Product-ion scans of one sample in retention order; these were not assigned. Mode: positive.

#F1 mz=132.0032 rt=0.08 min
72.938 : 1000;
73.065 : 81;
90.948 : 200;
113.964 : 656

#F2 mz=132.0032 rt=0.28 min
60.045 : 50;
72.938 : 1000;
73.065 : 97;
90.948 : 237;
113.964 : 734

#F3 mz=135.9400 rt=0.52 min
56.943 : 122;
72.938 : 306;
73.065 : 1000;
74.953 : 165;
89.060 : 161;
90.948 : 332;
95.049 : 42;
118.943 : 121

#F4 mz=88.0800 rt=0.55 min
56.965 : 356;
70.065 : 217;
72.045 : 80;
88.076 : 1000

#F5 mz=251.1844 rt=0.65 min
59.050 : 280;
98.985 : 95;
101.060 : 54;
120.057 : 164;
149.023 : 1000;
177.055 : 50;
214.917 : 123;
232.928 : 98

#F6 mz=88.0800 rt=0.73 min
56.965 : 547;
61.029 : 40;
70.066 : 175;
72.045 : 76;
88.076 : 1000

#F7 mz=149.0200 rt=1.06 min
59.050 : 59;
65.039 : 12;
68.982 : 15;
70.980 : 11;
71.952 : 19;
73.065 : 112;
84.011 : 38;
84.960 : 264;
85.013 : 40;
88.990 : 14;
89.940 : 32;
102.022 : 15;
103.024 : 91;
112.006 : 84;
113.008 : 13;
113.963 : 14;
121.028 : 119;
130.016 : 70;
130.966 : 16;
131.019 : 205;
149.023 : 1000

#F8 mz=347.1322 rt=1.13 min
84.960 : 144;
186.922 : 115;
198.940 : 63;
204.933 : 58;
214.917 : 1000;
216.949 : 211;
218.984 : 70;
232.927 : 799;
234.960 : 98;
235.007 : 140;
250.938 : 138;
251.023 : 72;
269.032 : 60;
307.045 : 56

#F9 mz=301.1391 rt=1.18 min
84.960 : 634;
163.027 : 86;
181.035 : 121;
186.922 : 107;
188.955 : 143;
198.939 : 104;
204.932 : 87;
214.917 : 1000;
214.972 : 360;
216.950 : 659;
218.911 : 358;
218.983 : 251;
231.020 : 336;
232.021 : 395;
232.927 : 812;
232.982 : 447;
233.018 : 270;
233.107 : 105;
234.961 : 357;
236.921 : 430;
241.955 : 88;
249.031 : 120;
250.033 : 130;
250.938 : 335;
251.028 : 89;
252.930 : 85;
252.953 : 88;
301.139 : 767

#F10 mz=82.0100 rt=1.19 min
58.998 : 81;
71.030 : 1000;
80.035 : 282

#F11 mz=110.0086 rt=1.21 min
56.965 : 1000;
70.013 : 207;
79.018 : 779;
82.014 : 44;
88.023 : 353

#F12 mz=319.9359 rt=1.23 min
84.960 : 182;
90.977 : 497;
145.017 : 195;
157.084 : 66;
157.097 : 398;
163.027 : 155;
170.945 : 59;
185.115 : 129;
186.921 : 211;
188.955 : 216;
204.933 : 137;
206.966 : 62;
214.917 : 265;
216.950 : 156;
232.927 : 198;
234.961 : 69;
253.075 : 188;
256.929 : 1000;
272.904 : 152;
273.066 : 358;
274.067 : 174;
274.940 : 722;
275.064 : 72;
279.053 : 179;
284.925 : 110;
290.913 : 61;
297.064 : 242;
302.935 : 184

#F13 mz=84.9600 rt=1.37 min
56.965 : 1000;
84.960 : 411

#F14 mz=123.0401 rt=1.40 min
56.965 : 47;
68.983 : 277;
70.013 : 46;
79.018 : 112;
86.993 : 1000;
87.994 : 87;
88.023 : 49;
105.003 : 651;
106.004 : 60

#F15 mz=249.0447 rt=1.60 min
114.091 : 87;
118.077 : 204;
129.003 : 926;
143.019 : 717;
147.013 : 462;
153.003 : 107;
155.018 : 404;
159.013 : 240;
160.125 : 56;
161.029 : 135;
161.096 : 580;
171.013 : 153;
173.029 : 161;
177.024 : 47;
189.024 : 663;
212.983 : 44;
221.049 : 55;
230.994 : 1000;
249.044 : 308

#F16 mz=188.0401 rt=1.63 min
72.937 : 96;
81.070 : 47;
84.960 : 206;
90.948 : 49;
97.969 : 46;
109.101 : 67;
113.964 : 1000;
118.943 : 64;
128.986 : 49;
131.974 : 93;
141.958 : 206;
146.996 : 161;
153.004 : 56;
153.090 : 44;
159.970 : 52;
171.013 : 89

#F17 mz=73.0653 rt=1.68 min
54.432 : 66;
55.055 : 141;
56.050 : 118;
57.034 : 76;
57.070 : 113;
61.109 : 70;
61.832 : 74;
70.111 : 71;
73.065 : 1000

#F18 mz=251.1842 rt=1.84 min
59.050 : 247;
98.984 : 92;
120.057 : 183;
149.023 : 1000;
178.999 : 44;
214.917 : 112;
232.925 : 49

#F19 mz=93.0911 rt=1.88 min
56.965 : 1000;
75.026 : 174;
77.039 : 45;
91.054 : 147

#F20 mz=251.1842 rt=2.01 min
59.050 : 231;
98.984 : 57;
120.057 : 162;
149.023 : 1000;
214.917 : 71;
229.002 : 45;
232.927 : 76

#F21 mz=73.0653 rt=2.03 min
55.055 : 129;
56.050 : 91;
62.014 : 94;
63.929 : 83;
71.009 : 88;
73.065 : 1000

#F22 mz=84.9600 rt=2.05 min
56.965 : 1000;
57.034 : 152;
67.017 : 153;
67.055 : 361;
84.960 : 510

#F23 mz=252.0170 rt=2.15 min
59.050 : 243;
98.984 : 63;
101.060 : 52;
120.057 : 135;
149.023 : 685;
150.026 : 63;
224.927 : 44;
229.001 : 1000;
230.001 : 51;
230.979 : 44;
247.012 : 44

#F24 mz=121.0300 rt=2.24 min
56.965 : 45;
84.960 : 1000;
93.070 : 75;
102.970 : 103;
121.028 : 60

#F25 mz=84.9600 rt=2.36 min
56.965 : 1000;
57.943 : 62;
67.017 : 134;
67.055 : 93;
84.960 : 214

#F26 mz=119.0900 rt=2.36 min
72.938 : 150;
78.997 : 251;
90.948 : 109;
91.054 : 1000;
92.058 : 65;
97.008 : 214;
102.013 : 250

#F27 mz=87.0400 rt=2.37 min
56.965 : 1000;
59.050 : 179;
60.081 : 96;
70.066 : 677

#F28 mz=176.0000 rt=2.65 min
106.992 : 86;
149.023 : 1000;
157.990 : 110;
158.002 : 48;
176.000 : 215

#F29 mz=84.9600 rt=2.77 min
50.936 : 50;
56.965 : 1000;
67.017 : 87;
67.055 : 269;
84.960 : 266

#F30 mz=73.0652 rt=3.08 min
55.055 : 377;
56.050 : 174;
56.965 : 106;
73.065 : 1000

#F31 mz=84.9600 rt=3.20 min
56.965 : 1000;
67.017 : 129;
67.055 : 197;
84.960 : 207

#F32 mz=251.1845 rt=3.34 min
59.050 : 223;
98.984 : 56;
101.060 : 53;
120.057 : 170;
149.023 : 1000;
186.923 : 49;
194.940 : 50;
214.917 : 153;
232.928 : 123

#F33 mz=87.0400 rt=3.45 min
56.965 : 1000;
59.050 : 102;
70.066 : 432;
79.018 : 44

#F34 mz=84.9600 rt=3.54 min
56.965 : 1000;
65.039 : 80;
67.017 : 127;
67.055 : 117;
84.960 : 292

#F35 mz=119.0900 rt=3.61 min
72.938 : 114;
78.997 : 170;
90.948 : 90;
91.055 : 1000;
97.008 : 108;
102.013 : 193

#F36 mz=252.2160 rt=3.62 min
59.050 : 384;
71.960 : 51;
101.060 : 244;
113.964 : 97;
120.057 : 272;
147.066 : 69;
149.023 : 1000;
150.027 : 169;
224.928 : 113

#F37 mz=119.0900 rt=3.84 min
56.943 : 44;
72.938 : 175;
78.997 : 239;
90.948 : 105;
91.055 : 1000;
97.008 : 187;
102.013 : 201

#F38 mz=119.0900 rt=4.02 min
72.938 : 172;
78.998 : 223;
90.948 : 100;
91.055 : 1000;
97.008 : 156;
102.013 : 194

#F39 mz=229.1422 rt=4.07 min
57.070 : 44;
69.070 : 47;
72.938 : 60;
95.086 : 191;
99.107 : 45;
105.033 : 104;
113.964 : 1000;
114.091 : 46;
115.095 : 47;
130.967 : 60;
131.974 : 101;
141.091 : 63;
151.038 : 53;
210.950 : 61;
211.018 : 74;
211.931 : 67;
229.141 : 262

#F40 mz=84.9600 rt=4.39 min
56.965 : 1000;
65.039 : 82;
67.017 : 114;
67.055 : 138;
84.960 : 188

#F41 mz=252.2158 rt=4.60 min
59.050 : 484;
87.045 : 47;
90.026 : 48;
98.984 : 108;
101.060 : 245;
113.964 : 325;
120.057 : 106;
120.956 : 54;
130.967 : 60;
147.982 : 48;
149.023 : 1000;
150.027 : 201;
163.075 : 51;
210.951 : 62;
211.018 : 73;
224.093 : 69;
224.927 : 99;
229.769 : 50;
230.047 : 119

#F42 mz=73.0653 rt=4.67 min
51.111 : 89;
55.055 : 158;
56.050 : 118;
56.965 : 186;
62.922 : 105;
68.496 : 102;
70.477 : 107;
73.065 : 1000

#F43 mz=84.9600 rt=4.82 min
56.966 : 1000;
62.932 : 44;
67.017 : 121;
67.055 : 111;
84.960 : 114

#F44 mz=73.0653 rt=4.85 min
51.497 : 50;
52.182 : 53;
53.422 : 85;
55.055 : 318;
56.050 : 97;
56.965 : 141;
57.070 : 73;
62.695 : 64;
66.249 : 66;
67.212 : 57;
68.747 : 57;
70.843 : 63;
73.065 : 1000

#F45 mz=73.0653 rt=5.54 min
51.500 : 98;
51.611 : 83;
55.055 : 206;
55.827 : 82;
56.965 : 135;
63.952 : 95;
67.679 : 101;
68.581 : 98;
73.065 : 1000

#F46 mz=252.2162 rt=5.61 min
59.050 : 431;
98.984 : 135;
100.908 : 60;
101.060 : 170;
113.963 : 251;
120.057 : 238;
129.987 : 63;
130.136 : 66;
148.954 : 67;
149.023 : 1000;
150.026 : 255;
211.017 : 89;
224.926 : 86;
230.048 : 88;
231.010 : 68

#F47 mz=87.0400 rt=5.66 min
56.965 : 1000;
59.050 : 121;
69.915 : 65;
70.066 : 635

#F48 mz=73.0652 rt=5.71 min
55.055 : 159;
56.050 : 65;
56.965 : 58;
58.782 : 64;
61.450 : 64;
73.065 : 1000

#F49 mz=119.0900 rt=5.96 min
72.938 : 127;
78.997 : 194;
90.948 : 90;
91.054 : 1000;
92.058 : 61;
97.008 : 133;
102.013 : 181

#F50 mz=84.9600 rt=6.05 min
56.965 : 1000;
67.017 : 68;
67.055 : 247;
76.907 : 58;
84.960 : 323

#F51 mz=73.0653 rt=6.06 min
53.039 : 54;
55.055 : 323;
56.050 : 98;
56.965 : 121;
57.034 : 91;
64.252 : 65;
73.065 : 1000

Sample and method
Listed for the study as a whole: Bacteria, Fungi
Acquired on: Q Exactive Plus
Run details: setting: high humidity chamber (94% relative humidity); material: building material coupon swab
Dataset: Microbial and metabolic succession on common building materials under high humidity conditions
